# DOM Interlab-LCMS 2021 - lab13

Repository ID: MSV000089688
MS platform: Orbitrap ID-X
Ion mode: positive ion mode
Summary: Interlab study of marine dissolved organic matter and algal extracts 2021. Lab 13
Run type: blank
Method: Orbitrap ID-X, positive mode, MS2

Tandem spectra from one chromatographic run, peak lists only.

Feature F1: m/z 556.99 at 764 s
(89.15 94%)
(130.22 8%)
(133.22 82%)
(134.22 6%)
(177.29 26%)
(221.36 5%)
(283.46 6%)
(327.53 5%)
(371.60 100%)
(372.60 26%)
(556.99 25%)

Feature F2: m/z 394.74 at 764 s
(71.16 8%)
(87.13 5%)
(89.15 45%)
(133.22 22%)
(151.25 4%)
(163.26 6%)
(173.54 6%)
(177.29 6%)
(195.32 100%)
(196.32 6%)
(209.31 8%)
(227.43 5%)
(354.76 6%)
(377.70 12%)
(394.74 5%)

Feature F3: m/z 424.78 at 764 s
(89.15 54%)
(130.22 4%)
(133.22 45%)
(151.25 5%)
(177.29 7%)
(195.32 7%)
(239.39 100%)
(240.39 7%)
(407.74 8%)

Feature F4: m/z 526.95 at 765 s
(71.16 8%)
(87.13 5%)
(89.15 88%)
(133.22 87%)
(134.22 7%)
(173.54 12%)
(177.29 21%)
(239.39 5%)
(283.46 5%)
(327.53 100%)
(328.53 19%)
(509.91 17%)
(510.91 8%)
(526.95 23%)

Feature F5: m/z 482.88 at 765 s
(71.16 7%)
(89.15 80%)
(133.22 60%)
(177.29 20%)
(195.32 6%)
(239.39 6%)
(283.46 100%)
(284.46 16%)
(297.45 4%)
(465.84 18%)
(466.84 7%)
(482.88 8%)

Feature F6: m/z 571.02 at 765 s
(85.19 6%)
(87.13 5%)
(89.15 100%)
(90.15 5%)
(133.22 95%)
(134.22 5%)
(173.55 8%)
(177.29 30%)
(221.36 6%)
(283.46 4%)
(327.53 6%)
(371.60 81%)
(372.60 21%)
(553.98 18%)
(554.98 9%)
(571.02 32%)

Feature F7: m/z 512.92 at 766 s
(89.15 63%)
(130.22 6%)
(133.22 65%)
(177.29 18%)
(283.46 4%)
(327.53 100%)
(328.53 19%)
(495.88 4%)
(512.92 15%)

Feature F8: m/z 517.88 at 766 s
(89.15 2%)
(173.54 15%)
(237.86 2%)
(270.26 2%)
(278.20 2%)
(331.79 2%)
(350.37 2%)
(425.68 2%)
(517.89 100%)

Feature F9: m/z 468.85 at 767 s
(89.15 62%)
(130.22 6%)
(133.22 49%)
(177.29 16%)
(195.32 4%)
(239.39 5%)
(283.46 100%)
(284.46 12%)
(451.81 5%)
(468.85 6%)

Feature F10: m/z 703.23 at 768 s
(85.19 6%)
(87.13 11%)
(89.15 100%)
(111.23 5%)
(117.21 7%)
(130.22 5%)
(131.20 5%)
(133.22 75%)
(173.53 8%)
(173.55 14%)
(177.29 25%)
(265.43 5%)
(309.50 5%)
(430.80 5%)
(503.81 38%)
(504.81 10%)
(686.19 17%)
(703.24 63%)

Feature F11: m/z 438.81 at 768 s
(71.16 9%)
(85.19 5%)
(89.15 53%)
(130.22 5%)
(133.22 46%)
(151.25 5%)
(177.29 9%)
(195.32 5%)
(239.39 100%)
(240.39 9%)
(421.77 26%)
(422.77 5%)
(438.81 5%)

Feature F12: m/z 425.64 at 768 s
(89.15 67%)
(90.15 15%)
(130.22 7%)
(133.22 58%)
(134.22 19%)
(151.25 4%)
(177.29 8%)
(178.29 4%)
(195.32 4%)
(239.39 100%)
(240.39 87%)
(328.41 5%)
(365.56 4%)
(384.52 6%)
(408.75 6%)
(425.64 25%)

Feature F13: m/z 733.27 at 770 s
(85.19 7%)
(87.13 10%)
(89.15 100%)
(117.21 8%)
(131.20 5%)
(133.22 77%)
(173.54 7%)
(173.55 33%)
(177.29 22%)
(235.72 4%)
(255.61 4%)
(257.50 9%)
(301.57 5%)
(547.88 27%)
(548.88 9%)
(716.24 19%)
(717.24 6%)
(733.28 57%)

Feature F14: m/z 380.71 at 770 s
(89.15 48%)
(130.22 5%)
(133.22 28%)
(151.25 6%)
(177.29 5%)
(195.32 100%)
(196.32 7%)

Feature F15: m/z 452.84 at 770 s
(89.15 61%)
(133.22 42%)
(145.27 5%)
(151.25 4%)
(155.22 8%)
(163.29 8%)
(173.54 6%)
(173.55 4%)
(177.29 9%)
(195.32 5%)
(239.39 100%)
(240.39 8%)
(317.51 8%)
(343.56 5%)
(452.84 8%)

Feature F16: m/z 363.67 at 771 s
(71.16 5%)
(85.19 5%)
(89.15 100%)
(107.18 6%)
(133.22 46%)
(151.25 18%)
(177.29 8%)
(195.32 96%)
(196.32 7%)
(363.61 5%)

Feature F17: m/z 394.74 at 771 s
(71.16 22%)
(85.19 15%)
(87.13 5%)
(89.15 52%)
(130.22 6%)
(133.22 36%)
(151.25 8%)
(173.54 7%)
(177.29 10%)
(195.32 100%)
(196.32 8%)
(377.70 50%)
(378.70 12%)
(394.74 4%)

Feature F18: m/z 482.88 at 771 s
(71.16 16%)
(85.19 12%)
(89.15 100%)
(90.15 18%)
(101.16 10%)
(133.22 86%)
(134.22 16%)
(173.54 15%)
(177.29 15%)
(178.29 7%)
(195.32 8%)
(283.46 91%)
(284.46 66%)
(285.46 10%)
(327.53 7%)
(343.56 11%)
(466.84 38%)
(467.82 14%)

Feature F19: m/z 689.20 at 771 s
(85.19 12%)
(87.13 11%)
(89.15 100%)
(90.15 5%)
(117.21 9%)
(130.22 9%)
(133.22 86%)
(134.22 5%)
(173.55 10%)
(177.29 27%)
(221.36 5%)
(257.50 9%)
(301.57 7%)
(503.81 32%)
(504.81 10%)
(672.16 28%)
(673.17 17%)
(689.20 64%)

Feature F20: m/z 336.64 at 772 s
(71.16 9%)
(73.10 20%)
(85.19 6%)
(89.15 71%)
(133.22 15%)
(151.25 100%)
(291.54 5%)
(319.60 6%)

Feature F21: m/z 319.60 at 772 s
(71.16 12%)
(73.10 13%)
(85.19 10%)
(89.15 77%)
(107.18 4%)
(133.22 10%)
(151.21 8%)
(151.25 48%)
(166.25 24%)
(201.25 4%)
(219.27 16%)
(278.49 42%)
(279.37 100%)
(279.49 9%)

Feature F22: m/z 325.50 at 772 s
(81.03 2%)
(113.58 2%)
(117.09 2%)
(140.13 3%)
(173.55 3%)
(185.07 2%)
(197.58 2%)
(234.13 4%)
(239.12 3%)
(244.13 2%)
(257.17 7%)
(262.15 8%)
(280.18 2%)
(284.58 10%)
(285.19 20%)
(298.24 2%)
(310.46 2%)
(325.50 100%)

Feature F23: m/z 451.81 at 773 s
(89.15 81%)
(103.14 4%)
(133.22 45%)
(145.27 9%)
(151.25 5%)
(155.22 12%)
(163.29 13%)
(173.54 16%)
(177.29 11%)
(195.32 8%)
(217.32 7%)
(239.39 100%)
(255.41 7%)
(283.46 16%)
(317.51 14%)
(343.56 29%)
(435.80 4%)
(451.77 10%)

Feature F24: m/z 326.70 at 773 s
(71.13 8%)
(72.12 4%)
(89.15 6%)
(89.16 5%)
(95.18 4%)
(109.21 4%)
(146.84 4%)
(146.85 4%)
(186.41 7%)
(234.13 6%)
(239.11 5%)
(244.13 11%)
(257.17 6%)
(262.15 20%)
(285.19 7%)
(326.51 10%)
(326.63 4%)
(326.70 100%)

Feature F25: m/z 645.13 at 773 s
(85.19 12%)
(87.13 9%)
(89.15 100%)
(117.21 7%)
(130.22 11%)
(133.22 77%)
(173.55 5%)
(177.29 28%)
(221.36 5%)
(257.50 9%)
(301.57 8%)
(459.74 32%)
(460.74 8%)
(628.09 35%)
(629.10 14%)
(645.13 68%)

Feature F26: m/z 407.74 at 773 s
(71.16 6%)
(87.13 5%)
(89.15 100%)
(107.18 6%)
(130.22 5%)
(133.22 73%)
(149.17 4%)
(151.25 10%)
(163.26 4%)
(173.54 10%)
(177.29 8%)
(195.32 84%)
(239.39 54%)
(240.39 6%)
(241.46 5%)
(377.70 6%)
(391.73 5%)
(407.63 5%)

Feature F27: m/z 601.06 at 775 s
(85.19 11%)
(87.13 5%)
(89.15 100%)
(117.21 6%)
(130.22 9%)
(133.22 72%)
(134.22 4%)
(177.29 24%)
(221.36 6%)
(257.50 10%)
(301.57 8%)
(415.67 34%)
(416.67 7%)
(584.02 47%)
(585.03 24%)
(601.06 55%)

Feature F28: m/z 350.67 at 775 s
(71.16 53%)
(85.19 36%)
(89.15 58%)
(133.22 19%)
(151.25 100%)
(152.25 5%)
(173.54 6%)
(333.63 44%)
(334.63 9%)

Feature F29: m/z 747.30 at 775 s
(85.19 9%)
(87.13 11%)
(89.15 100%)
(90.15 7%)
(131.20 5%)
(133.22 89%)
(146.85 5%)
(173.54 7%)
(177.29 22%)
(221.36 7%)
(338.43 4%)
(547.88 46%)
(548.88 13%)
(730.26 14%)
(731.27 11%)
(747.31 57%)
(747.37 4%)

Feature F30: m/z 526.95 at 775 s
(71.16 12%)
(85.19 8%)
(87.13 6%)
(89.15 95%)
(130.22 8%)
(133.22 89%)
(134.22 6%)
(173.54 9%)
(177.29 25%)
(239.39 5%)
(283.46 7%)
(327.53 100%)
(328.53 22%)
(509.91 29%)
(510.91 20%)
(526.95 28%)

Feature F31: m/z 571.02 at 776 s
(85.19 6%)
(87.13 6%)
(89.15 100%)
(130.21 4%)
(133.22 79%)
(134.22 7%)
(177.29 28%)
(221.36 6%)
(283.46 5%)
(327.53 7%)
(371.60 89%)
(372.60 23%)
(553.98 19%)
(554.99 11%)
(571.02 35%)

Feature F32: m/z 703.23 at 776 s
(85.19 7%)
(87.13 13%)
(89.15 100%)
(117.21 5%)
(130.22 8%)
(133.22 89%)
(134.22 5%)
(173.54 11%)
(177.29 25%)
(221.36 9%)
(430.80 5%)
(503.81 57%)
(504.81 14%)
(686.19 15%)
(687.20 12%)
(703.23 62%)

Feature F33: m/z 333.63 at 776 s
(69.14 4%)
(71.16 85%)
(85.19 54%)
(89.15 100%)
(130.22 4%)
(133.22 25%)
(151.25 68%)
(152.25 4%)
(173.55 7%)
(333.63 6%)

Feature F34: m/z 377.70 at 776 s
(71.16 58%)
(85.15 6%)
(85.19 30%)
(87.13 7%)
(89.15 100%)
(99.22 5%)
(107.18 7%)
(133.22 57%)
(151.25 15%)
(173.54 8%)
(177.29 13%)
(195.32 89%)
(196.32 10%)
(337.44 6%)
(377.59 5%)
(377.70 34%)

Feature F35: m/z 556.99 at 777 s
(85.19 14%)
(89.15 100%)
(90.15 5%)
(117.21 7%)
(130.22 8%)
(133.22 73%)
(134.22 6%)
(173.54 6%)
(177.29 25%)
(221.36 7%)
(257.50 10%)
(283.46 5%)
(301.57 9%)
(371.60 36%)
(372.60 10%)
(539.95 52%)
(540.96 29%)
(556.99 40%)

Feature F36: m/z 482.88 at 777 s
(71.16 12%)
(85.19 7%)
(89.15 100%)
(90.15 18%)
(133.22 59%)
(134.22 17%)
(173.54 7%)
(173.55 6%)
(177.29 22%)
(178.29 10%)
(195.32 5%)
(239.39 6%)
(283.46 81%)
(284.46 72%)
(285.46 10%)
(466.84 36%)
(467.82 7%)
(467.85 6%)

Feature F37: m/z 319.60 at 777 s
(59.11 12%)
(71.16 41%)
(85.19 22%)
(89.15 100%)
(107.18 5%)
(130.22 4%)
(133.22 20%)
(151.21 7%)
(151.25 54%)
(166.25 19%)
(219.27 12%)
(278.49 33%)
(279.37 76%)
(279.49 5%)

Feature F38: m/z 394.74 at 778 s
(71.16 25%)
(85.19 15%)
(89.15 64%)
(107.18 5%)
(130.22 7%)
(133.22 37%)
(151.25 7%)
(173.54 6%)
(177.29 10%)
(195.32 100%)
(196.32 8%)
(377.70 60%)
(378.70 14%)

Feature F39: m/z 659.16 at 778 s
(87.13 9%)
(89.15 100%)
(130.22 5%)
(133.22 90%)
(134.22 4%)
(173.54 5%)
(177.29 29%)
(221.36 6%)
(415.67 5%)
(459.74 74%)
(460.74 16%)
(642.12 11%)
(643.12 6%)
(659.16 56%)

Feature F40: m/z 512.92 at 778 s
(71.16 16%)
(85.19 15%)
(89.15 100%)
(117.21 5%)
(130.22 10%)
(133.22 81%)
(134.22 5%)
(173.55 5%)
(177.29 24%)
(257.50 10%)
(283.46 5%)
(301.57 6%)
(327.53 46%)
(328.53 9%)
(495.88 60%)
(496.88 28%)
(512.92 24%)
(513.01 9%)

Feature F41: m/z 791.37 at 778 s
(87.13 10%)
(89.15 80%)
(90.15 7%)
(133.22 100%)
(134.22 24%)
(173.51 7%)
(173.54 47%)
(173.55 8%)
(177.29 23%)
(235.89 7%)
(357.59 8%)
(369.78 8%)
(406.79 8%)
(493.88 11%)
(591.95 30%)
(592.95 66%)
(593.95 19%)
(677.80 7%)

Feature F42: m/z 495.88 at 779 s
(71.16 5%)
(87.13 4%)
(89.15 64%)
(133.22 49%)
(177.29 14%)
(195.32 5%)
(197.38 5%)
(239.39 9%)
(255.48 11%)
(283.46 100%)
(479.87 6%)

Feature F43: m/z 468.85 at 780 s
(71.16 17%)
(85.19 14%)
(89.15 100%)
(90.15 4%)
(130.22 9%)
(133.22 67%)
(177.29 21%)
(195.32 4%)
(239.39 6%)
(257.50 10%)
(283.46 54%)
(284.46 7%)
(301.57 5%)
(451.81 73%)
(452.82 20%)
(468.85 10%)

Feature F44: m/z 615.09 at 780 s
(87.13 6%)
(89.15 100%)
(133.22 87%)
(134.22 5%)
(177.29 26%)
(221.36 6%)
(327.53 4%)
(371.60 5%)
(415.67 77%)
(416.67 18%)
(598.05 12%)
(599.05 6%)
(615.09 45%)

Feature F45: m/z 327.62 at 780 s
(71.13 100%)
(71.16 4%)
(72.12 62%)
(89.16 50%)
(264.15 6%)
(282.56 44%)
(299.60 7%)
(327.62 14%)
(327.71 12%)

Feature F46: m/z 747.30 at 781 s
(87.13 11%)
(89.15 100%)
(90.15 5%)
(130.22 10%)
(131.20 4%)
(133.22 96%)
(134.22 5%)
(173.54 5%)
(177.29 29%)
(221.36 9%)
(459.74 4%)
(547.88 76%)
(548.88 29%)
(747.30 59%)

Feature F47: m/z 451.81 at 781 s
(71.16 8%)
(85.19 5%)
(89.15 76%)
(107.18 4%)
(133.22 52%)
(145.27 5%)
(151.25 4%)
(155.22 8%)
(163.29 8%)
(173.54 6%)
(177.29 12%)
(239.39 100%)
(283.46 4%)
(317.51 9%)
(435.80 5%)

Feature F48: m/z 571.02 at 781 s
(87.13 4%)
(89.15 93%)
(90.15 5%)
(130.22 10%)
(133.22 89%)
(134.22 5%)
(173.54 6%)
(177.29 30%)
(221.36 4%)
(283.46 5%)
(327.53 5%)
(371.60 100%)
(372.60 27%)
(553.98 13%)
(554.98 7%)
(571.02 33%)

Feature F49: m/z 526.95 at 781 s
(85.19 4%)
(89.15 100%)
(90.15 19%)
(133.22 97%)
(134.22 26%)
(173.55 6%)
(177.29 19%)
(178.29 9%)
(221.36 4%)
(327.53 75%)
(328.53 86%)
(329.53 18%)
(510.91 13%)

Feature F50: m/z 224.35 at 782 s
(57.00 10%)
(73.01 6%)
(79.13 6%)
(93.16 19%)
(98.07 10%)
(114.08 100%)
(121.18 8%)
(132.11 14%)
(138.10 6%)
(142.10 55%)
(155.14 24%)
(156.13 7%)
(160.13 21%)
(165.22 11%)
(178.13 5%)
(183.17 20%)
(201.17 7%)
(224.35 28%)

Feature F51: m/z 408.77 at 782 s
(71.16 9%)
(85.19 6%)
(87.13 6%)
(89.15 76%)
(90.15 7%)
(133.22 40%)
(134.22 8%)
(149.17 8%)
(151.25 8%)
(173.54 6%)
(177.29 6%)
(195.32 100%)
(196.32 6%)
(197.39 7%)
(209.31 4%)
(251.30 15%)
(391.73 4%)
(408.75 7%)

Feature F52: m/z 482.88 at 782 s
(89.15 64%)
(130.22 6%)
(133.22 50%)
(177.29 15%)
(195.32 4%)
(239.39 5%)
(283.46 100%)
(284.46 14%)
(465.84 9%)
(482.88 6%)

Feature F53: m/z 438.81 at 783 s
(89.15 50%)
(133.22 44%)
(151.25 5%)
(177.29 8%)
(195.32 5%)
(239.39 100%)
(240.39 7%)
(421.77 11%)

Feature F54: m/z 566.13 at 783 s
(281.57 30%)
(282.56 100%)
(283.56 19%)
(299.60 29%)
(300.61 7%)
(309.63 36%)
(310.62 98%)
(311.62 24%)
(327.66 34%)
(328.67 6%)
(566.13 63%)

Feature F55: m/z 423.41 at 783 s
(71.16 6%)
(85.19 3%)
(89.15 30%)
(103.18 3%)
(109.21 3%)
(133.22 14%)
(173.54 4%)
(173.55 12%)
(177.29 5%)
(195.32 5%)
(216.48 2%)
(225.78 3%)
(239.39 18%)
(257.50 3%)
(407.74 31%)
(423.38 4%)
(423.41 100%)
(423.62 61%)

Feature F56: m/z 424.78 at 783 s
(71.16 21%)
(85.19 16%)
(86.19 9%)
(89.15 91%)
(90.15 26%)
(91.15 10%)
(101.16 25%)
(133.22 48%)
(134.22 25%)
(135.22 9%)
(173.54 16%)
(178.29 8%)
(239.39 14%)
(240.39 19%)
(241.39 24%)
(409.72 11%)
(409.75 100%)
(410.75 13%)

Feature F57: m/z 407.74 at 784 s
(71.16 24%)
(85.19 16%)
(89.15 100%)
(130.22 11%)
(133.22 67%)
(149.17 11%)
(151.25 5%)
(173.54 11%)
(177.29 15%)
(195.32 65%)
(239.39 26%)
(251.30 4%)
(257.50 7%)
(363.67 17%)
(407.74 20%)

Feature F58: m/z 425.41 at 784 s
(71.16 14%)
(85.19 10%)
(86.19 5%)
(89.15 85%)
(90.15 14%)
(133.22 45%)
(134.22 19%)
(177.29 7%)
(239.39 42%)
(240.39 31%)
(258.51 5%)
(408.75 100%)
(425.42 36%)

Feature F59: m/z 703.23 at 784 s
(87.13 11%)
(89.15 99%)
(90.15 4%)
(130.22 8%)
(131.20 5%)
(133.22 100%)
(134.22 6%)
(177.29 34%)
(221.36 7%)
(283.46 6%)
(459.74 5%)
(503.81 87%)
(504.81 24%)
(703.23 58%)

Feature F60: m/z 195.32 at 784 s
(73.01 6%)
(79.80 6%)
(83.43 6%)
(89.15 100%)
(96.33 5%)
(101.04 5%)
(107.18 8%)
(114.08 15%)
(129.55 7%)
(133.22 22%)
(136.18 8%)
(146.85 8%)
(150.97 6%)
(169.46 6%)
(173.54 13%)
(195.28 8%)
(195.32 21%)
(195.33 7%)

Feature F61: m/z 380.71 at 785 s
(71.16 29%)
(85.19 17%)
(89.15 100%)
(107.18 4%)
(130.22 11%)
(133.22 46%)
(151.25 6%)
(177.29 11%)
(195.32 56%)
(196.32 4%)
(257.50 5%)
(363.67 87%)
(364.68 18%)

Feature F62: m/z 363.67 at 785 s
(71.16 24%)
(85.19 16%)
(89.15 100%)
(107.18 5%)
(133.22 36%)
(151.25 10%)
(173.54 5%)
(177.29 8%)
(195.32 34%)
(363.67 14%)

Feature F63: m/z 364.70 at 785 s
(71.16 21%)
(72.16 7%)
(85.19 17%)
(86.19 8%)
(89.15 100%)
(90.15 22%)
(107.18 7%)
(130.22 13%)
(133.22 34%)
(134.22 12%)
(151.25 35%)
(173.54 12%)
(185.34 15%)
(195.32 16%)
(196.32 15%)
(319.60 12%)
(364.68 15%)
(364.70 6%)

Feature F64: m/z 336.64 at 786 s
(71.16 28%)
(85.19 18%)
(89.15 100%)
(107.18 4%)
(130.22 9%)
(133.22 29%)
(151.25 79%)
(319.60 44%)
(320.61 8%)

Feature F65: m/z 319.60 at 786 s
(71.16 35%)
(85.19 18%)
(89.15 100%)
(133.22 21%)
(151.25 42%)

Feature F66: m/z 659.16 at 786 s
(87.13 8%)
(89.15 100%)
(133.22 93%)
(134.22 5%)
(177.29 32%)
(221.36 6%)
(459.74 91%)
(460.74 18%)
(659.16 53%)

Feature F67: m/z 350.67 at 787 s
(71.16 21%)
(85.19 17%)
(89.15 70%)
(133.22 17%)
(151.25 100%)
(152.25 5%)
(173.54 7%)
(309.49 5%)
(319.60 21%)
(320.61 4%)
(333.63 16%)
(334.64 4%)
(350.67 5%)

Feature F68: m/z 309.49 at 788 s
(59.11 14%)
(91.07 3%)
(94.22 1%)
(104.12 1%)
(117.21 2%)
(163.83 1%)
(173.54 8%)
(173.55 5%)
(221.67 1%)
(283.77 1%)
(293.44 1%)
(294.45 3%)
(309.44 2%)
(309.49 100%)
(309.51 1%)
(309.53 1%)
(309.53 1%)
(309.63 1%)

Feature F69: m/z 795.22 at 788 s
(123.30 8%)
(154.47 7%)
(166.02 9%)
(168.42 7%)
(173.54 32%)
(173.55 71%)
(174.90 7%)
(190.64 8%)
(207.84 8%)
(209.32 20%)
(237.35 100%)
(238.35 18%)
(293.46 37%)
(373.06 9%)
(437.78 8%)
(588.87 10%)
(778.18 19%)
(779.18 28%)

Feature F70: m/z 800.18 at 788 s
(90.37 7%)
(93.45 6%)
(98.47 6%)
(116.54 8%)
(119.31 7%)
(146.84 13%)
(146.85 9%)
(146.86 10%)
(161.50 8%)
(173.54 21%)
(227.82 9%)
(409.96 10%)
(538.53 10%)
(541.04 10%)
(628.14 11%)
(645.85 13%)
(758.65 11%)
(800.18 100%)

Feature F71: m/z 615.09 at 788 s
(87.13 5%)
(89.15 93%)
(130.22 9%)
(133.22 89%)
(134.22 5%)
(177.29 27%)
(221.36 7%)
(327.53 4%)
(371.60 5%)
(415.67 100%)
(416.67 21%)
(615.09 45%)

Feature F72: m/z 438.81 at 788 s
(71.16 9%)
(85.19 7%)
(89.15 68%)
(133.22 54%)
(151.25 6%)
(177.29 11%)
(195.32 6%)
(239.39 100%)
(240.39 9%)
(421.77 33%)
(422.77 6%)

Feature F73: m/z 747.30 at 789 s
(87.13 13%)
(89.15 100%)
(90.15 4%)
(130.22 11%)
(131.20 6%)
(133.22 94%)
(134.22 6%)
(173.54 4%)
(175.27 5%)
(177.29 28%)
(221.36 7%)
(547.88 56%)
(548.88 21%)
(747.31 54%)

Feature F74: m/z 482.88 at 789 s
(71.16 7%)
(85.19 5%)
(89.15 81%)
(133.22 58%)
(177.29 19%)
(195.32 4%)
(239.39 5%)
(283.46 100%)
(284.46 14%)
(465.84 19%)
(466.84 7%)
(482.88 8%)
